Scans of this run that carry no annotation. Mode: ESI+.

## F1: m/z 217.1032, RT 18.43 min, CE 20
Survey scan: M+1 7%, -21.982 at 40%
MAJOR [> 30 %] at m/z 41.038.
MODERATE [10–30 %] at m/z 85.060, 96.003, 110.998, 170.163, 200.825.

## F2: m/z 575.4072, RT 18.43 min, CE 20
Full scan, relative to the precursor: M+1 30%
MAJOR [> 30 %] at m/z 575.408.
MODERATE [10–30 %] at m/z 464.384.
MINOR [≤ 10 %] at m/z 85.112, 93.068, 158.095, 160.122, 177.128, 187.092, 195.174, 297.187, 367.350, 466.395, 559.387, 572.662.

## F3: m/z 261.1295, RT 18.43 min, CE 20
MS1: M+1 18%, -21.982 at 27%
MAJOR [> 30 %] at m/z 261.129.
MODERATE [10–30 %] at m/z 233.083.
MINOR [≤ 10 %] at m/z 65.598, 83.230, 115.022, 124.248, 125.812, 209.510.

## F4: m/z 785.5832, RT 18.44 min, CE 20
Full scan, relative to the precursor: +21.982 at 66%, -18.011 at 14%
MAJOR [> 30 %] at m/z 184.071.
MODERATE [10–30 %] at m/z 783.564.
MINOR [≤ 10 %] at m/z 57.069, 60.080, 86.099, 104.117, 124.999, 184.102, 185.076, 578.460, 600.499, 663.092, 780.615, 785.581.

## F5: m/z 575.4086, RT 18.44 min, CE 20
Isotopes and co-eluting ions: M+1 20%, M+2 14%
MAJOR [> 30 %] at m/z 575.408.
MODERATE [10–30 %] at m/z 161.130, 207.064, 245.228, 395.244, 464.385, 573.391.
MINOR [≤ 10 %] at m/z 61.068, 95.966, 119.968, 144.146, 237.132, 378.782, 478.134.

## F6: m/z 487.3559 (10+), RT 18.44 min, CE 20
MAJOR [> 30 %] at m/z 46.065, 158.134, 424.394, 442.402, 487.357.
MODERATE [10–30 %] at m/z 75.024, 425.396, 443.408, 489.348.
MINOR [≤ 10 %] at m/z 95.084, 176.150, 284.157, 315.177, 406.072.

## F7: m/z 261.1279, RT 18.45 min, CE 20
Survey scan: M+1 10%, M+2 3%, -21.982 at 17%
MAJOR [> 30 %] at m/z 261.126.
MINOR [≤ 10 %] at m/z 170.165, 175.840, 253.036.

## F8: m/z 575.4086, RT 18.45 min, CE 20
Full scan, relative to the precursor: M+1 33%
MAJOR [> 30 %] at m/z 575.407.
MODERATE [10–30 %] at m/z 464.386.
MINOR [≤ 10 %] at m/z 108.142, 205.821, 230.247, 298.272, 340.747, 392.355, 405.224, 424.397, 427.299, 510.254, 556.829, 573.433.

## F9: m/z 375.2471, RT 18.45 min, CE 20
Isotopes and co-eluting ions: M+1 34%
MAJOR [> 30 %] at m/z 375.247.
MINOR [≤ 10 %] at m/z 45.037, 148.082, 165.149, 194.134, 284.292, 292.750.

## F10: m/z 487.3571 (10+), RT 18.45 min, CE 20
MAJOR [> 30 %] at m/z 46.065, 158.136, 424.394, 442.405, 487.357.
MODERATE [10–30 %] at m/z 43.054, 425.397, 444.404, 719.395.
MINOR [≤ 10 %] at m/z 57.069, 159.139, 424.451, 443.406, 489.349.

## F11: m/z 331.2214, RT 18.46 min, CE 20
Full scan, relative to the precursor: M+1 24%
MAJOR [> 30 %] at m/z 58.066, 331.223.
MODERATE [10–30 %] at m/z 41.039, 46.065, 89.062, 127.113, 261.196.
MINOR [≤ 10 %] at m/z 94.042, 205.052, 226.035, 324.866.

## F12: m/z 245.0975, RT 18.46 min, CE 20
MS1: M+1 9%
MAJOR [> 30 %] at m/z 57.070, 245.100.
MODERATE [10–30 %] at m/z 54.683, 151.680, 185.314, 188.011.

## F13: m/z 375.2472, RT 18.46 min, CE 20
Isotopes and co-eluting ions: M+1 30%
MAJOR [> 30 %] at m/z 375.248.
MINOR [≤ 10 %] at m/z 41.948, 69.069, 258.081, 319.124, 367.706.

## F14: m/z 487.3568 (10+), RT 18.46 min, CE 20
MAJOR [> 30 %] at m/z 424.395, 442.404, 443.409, 487.356.
MODERATE [10–30 %] at m/z 46.065, 47.069, 159.136, 176.144, 425.398, 426.392, 455.338.
MINOR [≤ 10 %] at m/z 45.009, 238.954, 392.221.

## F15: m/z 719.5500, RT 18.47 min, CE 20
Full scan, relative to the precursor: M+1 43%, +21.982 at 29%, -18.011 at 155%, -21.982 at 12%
MAJOR [> 30 %] at m/z 351.211, 353.226, 369.347, 717.542, 719.552.
MODERATE [10–30 %] at m/z 45.032, 69.071, 184.073, 225.107, 349.200, 352.219, 352.800, 354.227, 393.205.

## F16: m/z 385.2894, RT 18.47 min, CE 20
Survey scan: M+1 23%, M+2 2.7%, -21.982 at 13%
MAJOR [> 30 %] at m/z 385.288.
MODERATE [10–30 %] at m/z 41.039, 43.055, 45.033, 46.036, 72.081, 133.098.
MINOR [≤ 10 %] at m/z 193.193, 292.879, 338.344.

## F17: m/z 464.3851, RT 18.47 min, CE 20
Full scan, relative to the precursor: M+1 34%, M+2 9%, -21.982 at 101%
MAJOR [> 30 %] at m/z 464.385.
MINOR [≤ 10 %] at m/z 46.066, 57.069, 112.049, 242.285, 272.147, 283.172, 372.223, 405.214.

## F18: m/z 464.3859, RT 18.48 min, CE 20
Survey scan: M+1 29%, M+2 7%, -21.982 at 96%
MAJOR [> 30 %] at m/z 464.386.
MINOR [≤ 10 %] at m/z 46.065, 185.069, 199.094, 217.207, 263.979, 339.251, 405.219, 421.349, 423.158, 425.297, 446.430.

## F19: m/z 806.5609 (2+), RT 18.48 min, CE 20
MAJOR [> 30 %] at m/z 146.982, 369.353, 621.479, 780.545, 804.546, 806.561, 808.578, 809.572, 809.645.
MODERATE [10–30 %] at m/z 184.072, 263.234, 651.487, 832.572, 836.658.

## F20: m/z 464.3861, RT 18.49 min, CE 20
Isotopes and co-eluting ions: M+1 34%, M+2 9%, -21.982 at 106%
MAJOR [> 30 %] at m/z 464.386.
MINOR [≤ 10 %] at m/z 43.018, 46.064, 55.018, 57.069, 135.100, 167.124, 171.138, 186.084, 237.018, 239.152, 269.197, 281.817, 401.303.

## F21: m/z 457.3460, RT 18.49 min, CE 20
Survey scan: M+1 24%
MAJOR [> 30 %] at m/z 457.346.
MINOR [≤ 10 %] at m/z 55.053, 123.079, 309.901, 315.182, 336.744, 345.213, 426.822, 439.376.

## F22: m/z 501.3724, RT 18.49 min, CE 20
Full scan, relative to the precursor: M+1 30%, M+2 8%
MAJOR [> 30 %] at m/z 501.372.
MINOR [≤ 10 %] at m/z 43.019, 56.002, 59.059, 60.057, 82.941, 146.998, 184.903, 185.126, 228.267, 302.293, 305.155, 441.239, 485.344.

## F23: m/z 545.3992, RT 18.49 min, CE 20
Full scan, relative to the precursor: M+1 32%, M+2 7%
MAJOR [> 30 %] at m/z 545.397.
MODERATE [10–30 %] at m/z 60.045.
MINOR [≤ 10 %] at m/z 53.952, 60.058, 111.079, 219.118, 353.216, 388.247, 391.251, 474.882, 500.682, 542.510.

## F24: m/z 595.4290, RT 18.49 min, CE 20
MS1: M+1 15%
MAJOR [> 30 %] at m/z 595.426.
MODERATE [10–30 %] at m/z 46.065, 169.050, 209.076, 225.072, 227.087, 264.276, 391.232, 404.237, 409.179, 425.388, 480.016, 533.415, 593.444.

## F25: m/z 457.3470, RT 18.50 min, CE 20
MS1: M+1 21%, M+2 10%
MAJOR [> 30 %] at m/z 457.347.
MINOR [≤ 10 %] at m/z 266.999, 288.936, 292.229, 315.176, 319.194, 329.212, 390.443, 441.327.

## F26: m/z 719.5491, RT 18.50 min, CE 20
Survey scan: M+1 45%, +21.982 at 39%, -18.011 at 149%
MAJOR [> 30 %] at m/z 349.200, 351.211, 717.538, 719.553.
MODERATE [10–30 %] at m/z 40.961, 45.033, 147.114, 264.124, 333.182, 333.203, 353.226, 354.238, 585.384, 703.635.

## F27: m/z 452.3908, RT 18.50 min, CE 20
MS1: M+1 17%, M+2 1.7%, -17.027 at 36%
MAJOR [> 30 %] at m/z 45.033, 46.068, 239.148.
MODERATE [10–30 %] at m/z 71.086, 185.005, 187.038, 193.129, 195.124, 294.115, 337.173, 339.191, 412.286.
MINOR [≤ 10 %] at m/z 90.071, 396.939.

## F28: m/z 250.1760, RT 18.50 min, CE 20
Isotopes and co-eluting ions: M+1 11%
MAJOR [> 30 %] at m/z 41.039, 181.099.
MODERATE [10–30 %] at m/z 121.076, 152.661.

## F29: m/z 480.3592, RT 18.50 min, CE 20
MAJOR [> 30 %] at m/z 45.035, 46.065, 250.143, 283.173, 435.355, 480.361.
MODERATE [10–30 %] at m/z 265.165, 319.281, 334.141, 478.320.
MINOR [≤ 10 %] at m/z 83.629, 130.937, 253.301, 266.629.

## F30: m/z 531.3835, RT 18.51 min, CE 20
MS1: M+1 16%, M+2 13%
MAJOR [> 30 %] at m/z 531.383.
MODERATE [10–30 %] at m/z 46.064, 398.271, 464.385.
MINOR [≤ 10 %] at m/z 182.870, 233.290, 250.062, 283.265, 349.183, 400.040, 467.662, 503.996.

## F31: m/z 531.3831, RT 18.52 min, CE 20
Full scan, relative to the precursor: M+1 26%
MAJOR [> 30 %] at m/z 531.385.
MODERATE [10–30 %] at m/z 46.066, 360.245.
MINOR [≤ 10 %] at m/z 236.866, 306.992, 334.317, 376.431, 417.040, 515.951.

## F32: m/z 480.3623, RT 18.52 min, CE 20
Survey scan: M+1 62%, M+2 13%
MAJOR [> 30 %] at m/z 46.065, 47.067, 60.044, 91.074, 184.073, 239.147, 283.176, 284.175, 345.002, 350.109, 384.062, 401.262.
MODERATE [10–30 %] at m/z 267.896, 387.823.

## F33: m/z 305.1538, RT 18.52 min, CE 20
MAJOR [> 30 %] at m/z 45.033, 58.073, 91.054, 212.234, 214.831, 305.155.
MODERATE [10–30 %] at m/z 65.037, 91.948, 116.053.
MINOR [≤ 10 %] at m/z 94.484, 97.070, 98.205, 100.486, 100.854.

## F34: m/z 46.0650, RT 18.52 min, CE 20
MAJOR [> 30 %] at m/z 43.792.

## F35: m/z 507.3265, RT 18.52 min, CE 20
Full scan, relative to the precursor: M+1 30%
MAJOR [> 30 %] at m/z 46.068, 57.070, 450.869, 493.369, 507.326.
MODERATE [10–30 %] at m/z 283.176.
MINOR [≤ 10 %] at m/z 221.203, 307.143, 354.665, 368.846.

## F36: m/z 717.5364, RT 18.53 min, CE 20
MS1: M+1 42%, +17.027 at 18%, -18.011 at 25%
MAJOR [> 30 %] at m/z 225.109, 349.197, 351.212, 717.538.
MODERATE [10–30 %] at m/z 45.034, 333.199, 349.234, 352.218, 369.346, 370.352, 503.301, 524.458, 611.455, 715.540.

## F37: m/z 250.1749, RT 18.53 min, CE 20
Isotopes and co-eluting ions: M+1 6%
MAJOR [> 30 %] at m/z 70.021, 100.099, 142.044, 178.048.

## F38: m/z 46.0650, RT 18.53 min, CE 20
MAJOR [> 30 %] at m/z 41.483.

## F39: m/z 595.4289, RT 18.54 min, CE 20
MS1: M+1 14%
MAJOR [> 30 %] at m/z 595.429.
MODERATE [10–30 %] at m/z 46.067, 61.038, 227.085, 264.268, 335.222, 424.309, 495.315, 509.347, 593.592.
MINOR [≤ 10 %] at m/z 356.070, 393.230, 552.309, 593.419.

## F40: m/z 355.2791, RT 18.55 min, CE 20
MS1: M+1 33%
MAJOR [> 30 %] at m/z 355.277.
MODERATE [10–30 %] at m/z 43.061, 58.066, 59.068, 60.081, 111.102, 126.123, 150.028, 169.001, 336.253.
MINOR [≤ 10 %] at m/z 141.064, 234.276, 241.952, 344.392.

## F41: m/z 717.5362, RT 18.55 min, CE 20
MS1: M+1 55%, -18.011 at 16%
MAJOR [> 30 %] at m/z 349.195, 717.538.
MODERATE [10–30 %] at m/z 89.060, 133.087, 149.132, 177.107, 349.230, 350.197, 351.210.
MINOR [≤ 10 %] at m/z 151.145, 184.071, 369.353, 552.498, 715.526.

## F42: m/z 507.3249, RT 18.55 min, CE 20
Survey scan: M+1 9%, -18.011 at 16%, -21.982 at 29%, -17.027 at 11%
MAJOR [> 30 %] at m/z 60.044, 128.982, 141.125, 243.114, 507.324.
MODERATE [10–30 %] at m/z 171.061, 243.065, 426.332.
MINOR [≤ 10 %] at m/z 138.988, 148.814, 205.778, 220.250, 357.078, 418.270.

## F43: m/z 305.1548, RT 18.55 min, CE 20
MAJOR [> 30 %] at m/z 58.064, 212.237, 305.157.
MODERATE [10–30 %] at m/z 91.052, 272.237, 287.214.
MINOR [≤ 10 %] at m/z 78.012, 88.366, 117.925, 275.348, 287.716.

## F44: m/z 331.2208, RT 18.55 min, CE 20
MAJOR [> 30 %] at m/z 45.033, 58.066, 117.070, 256.203, 271.165, 287.148, 331.223.
MODERATE [10–30 %] at m/z 111.061, 162.955, 242.013.

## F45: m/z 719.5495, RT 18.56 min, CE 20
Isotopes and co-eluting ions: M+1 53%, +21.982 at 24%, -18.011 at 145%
MAJOR [> 30 %] at m/z 349.196, 351.212, 353.224, 354.232, 717.535, 717.569, 719.549.
MODERATE [10–30 %] at m/z 95.084, 174.137, 236.093, 299.270, 335.214, 369.327, 463.349.

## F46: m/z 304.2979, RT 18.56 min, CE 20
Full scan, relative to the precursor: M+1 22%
MAJOR [> 30 %] at m/z 58.065, 91.054, 104.058, 212.236, 219.172, 287.164, 304.300.
MODERATE [10–30 %] at m/z 54.041, 59.024.

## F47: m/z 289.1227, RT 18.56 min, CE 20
MAJOR [> 30 %] at m/z 46.063, 248.179, 289.123.
MODERATE [10–30 %] at m/z 93.023, 133.848, 212.996, 228.234.

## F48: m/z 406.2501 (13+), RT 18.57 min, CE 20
MAJOR [> 30 %] at m/z 196.111, 197.114, 406.251.
MODERATE [10–30 %] at m/z 43.054, 45.033, 46.065, 106.569, 130.156, 164.105, 196.137, 250.215, 328.200, 360.323, 408.253.

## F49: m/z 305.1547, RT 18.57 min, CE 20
MAJOR [> 30 %] at m/z 41.037, 55.694, 57.069, 58.067, 91.053, 212.234, 305.152.
MODERATE [10–30 %] at m/z 57.164.
MINOR [≤ 10 %] at m/z 50.800, 81.741, 99.646, 120.434, 138.111, 194.545.

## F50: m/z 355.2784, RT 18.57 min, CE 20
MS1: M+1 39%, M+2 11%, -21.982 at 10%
MAJOR [> 30 %] at m/z 46.065, 355.281.
MINOR [≤ 10 %] at m/z 58.065, 74.944.

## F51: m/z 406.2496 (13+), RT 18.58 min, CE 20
MAJOR [> 30 %] at m/z 196.111, 406.248.
MODERATE [10–30 %] at m/z 45.033, 46.065, 99.118, 119.083, 136.073, 197.113.
MINOR [≤ 10 %] at m/z 81.018, 89.058, 171.101, 196.124, 250.174, 364.902.

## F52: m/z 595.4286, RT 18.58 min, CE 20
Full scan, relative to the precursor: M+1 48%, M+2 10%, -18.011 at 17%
MAJOR [> 30 %] at m/z 227.086, 595.429.
MODERATE [10–30 %] at m/z 43.054, 68.058, 207.108, 225.068, 309.276, 331.178, 369.350, 593.455.
MINOR [≤ 10 %] at m/z 76.026, 227.116, 323.098, 593.374.

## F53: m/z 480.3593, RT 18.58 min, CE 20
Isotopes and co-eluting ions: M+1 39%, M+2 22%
MAJOR [> 30 %] at m/z 45.033, 46.065, 89.059, 153.052, 283.174, 291.226, 381.260, 442.132.
MODERATE [10–30 %] at m/z 116.120, 239.148, 243.118, 267.132, 328.397, 441.130.

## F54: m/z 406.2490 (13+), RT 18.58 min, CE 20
MAJOR [> 30 %] at m/z 196.111, 406.248.
MODERATE [10–30 %] at m/z 45.033, 165.068.
MINOR [≤ 10 %] at m/z 46.067, 57.072, 81.016, 82.063, 180.079, 195.106, 360.320, 361.322, 408.260, 409.289.

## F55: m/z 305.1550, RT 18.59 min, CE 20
MAJOR [> 30 %] at m/z 305.154.
MODERATE [10–30 %] at m/z 42.034, 213.240, 221.130, 287.038.
MINOR [≤ 10 %] at m/z 41.493, 45.709, 54.235, 59.926, 98.992, 99.935, 111.432, 179.018, 215.080.

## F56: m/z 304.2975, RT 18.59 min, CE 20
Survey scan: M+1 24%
MAJOR [> 30 %] at m/z 41.038, 57.069, 58.065, 85.028, 213.237, 304.296.
MODERATE [10–30 %] at m/z 91.051.

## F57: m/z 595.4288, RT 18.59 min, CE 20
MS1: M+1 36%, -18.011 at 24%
MAJOR [> 30 %] at m/z 209.076, 595.429.
MODERATE [10–30 %] at m/z 46.065, 155.066, 177.124, 210.079, 302.267, 593.362, 593.420.
MINOR [≤ 10 %] at m/z 149.943, 199.800, 228.089, 260.749, 383.327.

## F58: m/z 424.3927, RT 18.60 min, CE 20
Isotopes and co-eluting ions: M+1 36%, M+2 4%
MAJOR [> 30 %] at m/z 424.394.
MODERATE [10–30 %] at m/z 224.231, 323.290.
MINOR [≤ 10 %] at m/z 41.038, 57.070, 69.070, 73.045, 115.057, 147.078, 152.142, 158.135, 309.170, 414.206, 417.759.

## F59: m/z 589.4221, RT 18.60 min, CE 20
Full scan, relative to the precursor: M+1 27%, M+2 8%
MAJOR [> 30 %] at m/z 589.424.
MODERATE [10–30 %] at m/z 114.064.
MINOR [≤ 10 %] at m/z 59.050, 67.052, 155.114, 208.174, 248.203, 262.245, 274.162, 291.232, 298.272, 309.126, 309.319, 574.394.

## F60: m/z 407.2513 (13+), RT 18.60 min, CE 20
MAJOR [> 30 %] at m/z 46.065, 196.111, 407.254.
MODERATE [10–30 %] at m/z 45.033, 119.083, 130.154, 151.093, 182.096, 183.115, 221.171, 250.175, 361.323.
MINOR [≤ 10 %] at m/z 122.972, 195.122.

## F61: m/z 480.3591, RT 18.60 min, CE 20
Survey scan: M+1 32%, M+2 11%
MAJOR [> 30 %] at m/z 45.034, 46.065, 47.067.
MODERATE [10–30 %] at m/z 204.086, 408.170, 439.136, 441.125.
MINOR [≤ 10 %] at m/z 60.938, 323.112.

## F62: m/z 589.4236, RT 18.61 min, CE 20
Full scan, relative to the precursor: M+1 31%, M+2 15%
MAJOR [> 30 %] at m/z 589.425.
MODERATE [10–30 %] at m/z 369.350.
MINOR [≤ 10 %] at m/z 46.066, 98.001, 105.006, 147.118, 180.202, 226.910, 261.262, 317.246, 373.238, 543.441, 573.378, 587.476.

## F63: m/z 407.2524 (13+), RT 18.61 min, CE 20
MAJOR [> 30 %] at m/z 196.110.
MODERATE [10–30 %] at m/z 407.255.
MINOR [≤ 10 %] at m/z 45.034, 46.064, 57.069, 72.079, 119.085, 162.011, 166.083, 198.115, 212.080, 236.162, 360.319, 375.193.

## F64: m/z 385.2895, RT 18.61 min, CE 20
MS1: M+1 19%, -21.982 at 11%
MAJOR [> 30 %] at m/z 385.288.
MODERATE [10–30 %] at m/z 45.037, 60.044, 157.086.
MINOR [≤ 10 %] at m/z 152.863, 164.179, 179.175, 184.107, 253.061, 260.125.

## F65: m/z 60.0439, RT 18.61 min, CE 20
MAJOR [> 30 %] at m/z 45.506, 47.151.

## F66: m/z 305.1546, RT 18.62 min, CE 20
MAJOR [> 30 %] at m/z 58.065, 91.055, 305.154.
MODERATE [10–30 %] at m/z 43.041, 43.053, 55.053, 199.043, 212.238, 286.132.
MINOR [≤ 10 %] at m/z 57.049, 73.690, 84.612, 121.415, 167.175.

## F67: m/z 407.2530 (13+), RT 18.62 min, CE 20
MAJOR [> 30 %] at m/z 45.033, 196.110, 407.253.
MODERATE [10–30 %] at m/z 41.038, 46.068, 81.018, 89.059, 151.098, 181.086, 250.175, 360.320.
MINOR [≤ 10 %] at m/z 60.044, 136.047, 352.799.

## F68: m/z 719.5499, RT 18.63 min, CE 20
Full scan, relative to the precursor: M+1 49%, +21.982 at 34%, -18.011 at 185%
MAJOR [> 30 %] at m/z 335.209, 349.196, 351.213, 353.227, 717.534, 717.570, 719.549.
MODERATE [10–30 %] at m/z 333.199, 335.231, 349.233, 350.197, 352.213, 400.402, 627.860.

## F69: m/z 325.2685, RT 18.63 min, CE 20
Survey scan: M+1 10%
MAJOR [> 30 %] at m/z 46.065, 60.044, 85.027, 325.269.
MODERATE [10–30 %] at m/z 135.079, 141.100.
MINOR [≤ 10 %] at m/z 47.013, 112.991, 299.773.

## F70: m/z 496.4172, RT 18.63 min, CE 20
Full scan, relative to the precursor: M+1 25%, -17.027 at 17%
MAJOR [> 30 %] at m/z 45.034, 46.067, 57.067, 89.058, 283.174, 392.343, 479.390.
MODERATE [10–30 %] at m/z 191.127, 199.256, 332.703, 458.120, 484.465.

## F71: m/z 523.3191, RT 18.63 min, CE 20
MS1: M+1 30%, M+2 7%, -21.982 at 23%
MAJOR [> 30 %] at m/z 45.033, 46.064, 523.320.
MODERATE [10–30 %] at m/z 46.069, 59.061, 89.058, 106.068, 177.112, 195.124, 327.204, 463.295.
MINOR [≤ 10 %] at m/z 98.896, 131.859, 393.308.

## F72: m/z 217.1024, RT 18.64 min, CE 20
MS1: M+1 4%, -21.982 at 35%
MAJOR [> 30 %] at m/z 217.104.
MODERATE [10–30 %] at m/z 44.055, 73.248, 112.297, 152.428, 190.363, 213.129.

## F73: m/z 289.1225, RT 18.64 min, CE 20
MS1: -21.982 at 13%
MAJOR [> 30 %] at m/z 218.186, 289.122.
MODERATE [10–30 %] at m/z 209.924, 228.809.

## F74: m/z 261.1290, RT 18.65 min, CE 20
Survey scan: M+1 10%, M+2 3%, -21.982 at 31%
MAJOR [> 30 %] at m/z 261.129.
MODERATE [10–30 %] at m/z 214.167.
MINOR [≤ 10 %] at m/z 40.018, 71.034, 105.947, 192.172.

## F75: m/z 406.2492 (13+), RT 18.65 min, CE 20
MAJOR [> 30 %] at m/z 196.110, 406.249.
MODERATE [10–30 %] at m/z 45.033.
MINOR [≤ 10 %] at m/z 43.018, 46.036, 103.053, 119.086, 181.088, 195.122, 197.112, 198.115, 360.317, 390.222, 408.258.

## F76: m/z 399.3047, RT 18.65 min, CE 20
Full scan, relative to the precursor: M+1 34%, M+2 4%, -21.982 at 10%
MAJOR [> 30 %] at m/z 46.065, 399.304.
MINOR [≤ 10 %] at m/z 67.057, 127.988, 145.140, 149.113, 190.086, 227.036, 231.819, 258.229, 267.086, 295.980, 298.282, 321.125.

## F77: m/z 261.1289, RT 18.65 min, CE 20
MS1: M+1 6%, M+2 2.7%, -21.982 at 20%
MAJOR [> 30 %] at m/z 261.129.
MINOR [≤ 10 %] at m/z 40.912, 49.955, 87.042, 161.160.

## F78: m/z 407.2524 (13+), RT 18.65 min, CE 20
MAJOR [> 30 %] at m/z 196.111, 407.253.
MODERATE [10–30 %] at m/z 119.085, 180.098, 197.115, 360.319.
MINOR [≤ 10 %] at m/z 45.034, 47.045, 103.069, 113.210, 114.069, 168.093, 264.159, 391.217.

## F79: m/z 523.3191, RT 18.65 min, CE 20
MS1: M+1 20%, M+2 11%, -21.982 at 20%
MAJOR [> 30 %] at m/z 523.321.
MODERATE [10–30 %] at m/z 43.018, 45.035, 46.064, 87.046, 137.130, 444.146, 464.301.
MINOR [≤ 10 %] at m/z 57.027, 89.059, 327.202, 327.233, 335.219, 463.298.

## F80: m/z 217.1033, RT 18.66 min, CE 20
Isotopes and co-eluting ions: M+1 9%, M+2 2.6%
MAJOR [> 30 %] at m/z 65.224, 73.263, 158.812, 194.755.

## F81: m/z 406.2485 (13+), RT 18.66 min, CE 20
MAJOR [> 30 %] at m/z 196.111, 406.250.
MINOR [≤ 10 %] at m/z 45.033, 46.064, 119.085, 133.064, 165.070, 179.083, 181.086, 197.117, 360.322, 375.193, 390.219, 408.256.

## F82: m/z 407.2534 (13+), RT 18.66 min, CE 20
MAJOR [> 30 %] at m/z 196.111, 407.253.
MODERATE [10–30 %] at m/z 168.090, 197.114, 360.320, 361.324.
MINOR [≤ 10 %] at m/z 41.039, 46.064, 81.019, 119.084, 134.092, 167.085, 179.083, 196.081.

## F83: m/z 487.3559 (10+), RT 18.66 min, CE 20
MAJOR [> 30 %] at m/z 46.065, 424.393, 425.398, 442.405, 487.357.
MODERATE [10–30 %] at m/z 41.038, 113.076, 176.143, 424.417, 443.407.
MINOR [≤ 10 %] at m/z 152.142, 183.185, 433.037, 479.557.

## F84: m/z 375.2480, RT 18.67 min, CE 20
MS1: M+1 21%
MAJOR [> 30 %] at m/z 375.247.
MINOR [≤ 10 %] at m/z 40.961, 44.013, 57.068, 185.091, 211.103, 219.213, 248.105, 339.176, 356.882.

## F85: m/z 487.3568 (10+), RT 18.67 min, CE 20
MAJOR [> 30 %] at m/z 46.065, 75.025, 424.394, 442.400, 487.358.
MODERATE [10–30 %] at m/z 57.068, 83.087, 158.136, 176.145, 425.398, 443.407.
MINOR [≤ 10 %] at m/z 96.080, 114.075, 489.317.

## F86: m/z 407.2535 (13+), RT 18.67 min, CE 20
MAJOR [> 30 %] at m/z 196.110, 407.252.
MODERATE [10–30 %] at m/z 45.032, 113.011, 178.078, 197.114, 360.321.
MINOR [≤ 10 %] at m/z 119.068, 129.666, 168.079, 180.077, 250.174, 281.097, 361.329.

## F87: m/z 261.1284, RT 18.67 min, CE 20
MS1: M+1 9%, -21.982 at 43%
MAJOR [> 30 %] at m/z 228.079, 261.128.
MODERATE [10–30 %] at m/z 106.083, 116.025, 149.851.

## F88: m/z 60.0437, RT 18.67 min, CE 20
MAJOR [> 30 %] at m/z 40.453, 44.259, 50.888.

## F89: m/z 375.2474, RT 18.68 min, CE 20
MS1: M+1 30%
MAJOR [> 30 %] at m/z 375.246.
MINOR [≤ 10 %] at m/z 46.065, 69.069, 75.108, 87.870, 196.133, 204.782, 249.109, 295.289, 297.236, 318.812, 346.180.

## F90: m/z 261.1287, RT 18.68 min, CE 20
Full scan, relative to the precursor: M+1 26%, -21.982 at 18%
MAJOR [> 30 %] at m/z 59.990, 85.029, 171.114, 261.128.
MINOR [≤ 10 %] at m/z 77.888, 119.075, 149.878, 224.804.

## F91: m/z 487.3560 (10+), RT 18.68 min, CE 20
MAJOR [> 30 %] at m/z 46.065, 424.393, 442.406, 487.357.
MODERATE [10–30 %] at m/z 57.069, 158.134, 176.146, 425.401.
MINOR [≤ 10 %] at m/z 47.067, 55.054, 77.024, 424.448, 443.403, 639.523.

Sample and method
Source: Homo sapiens
MS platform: Bruker TIMS tof MS
Preparation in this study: Urine centrifuged, passed through 10 kDa FASP membrane (filtrate and residue collected) or left untreated, water-diluted; reversed-phase C18 LC, Bruker timsTOF/QTOF, positive mode, auto-MS/MS.
Extract: FASP residue (concentrate)
Material: urine
This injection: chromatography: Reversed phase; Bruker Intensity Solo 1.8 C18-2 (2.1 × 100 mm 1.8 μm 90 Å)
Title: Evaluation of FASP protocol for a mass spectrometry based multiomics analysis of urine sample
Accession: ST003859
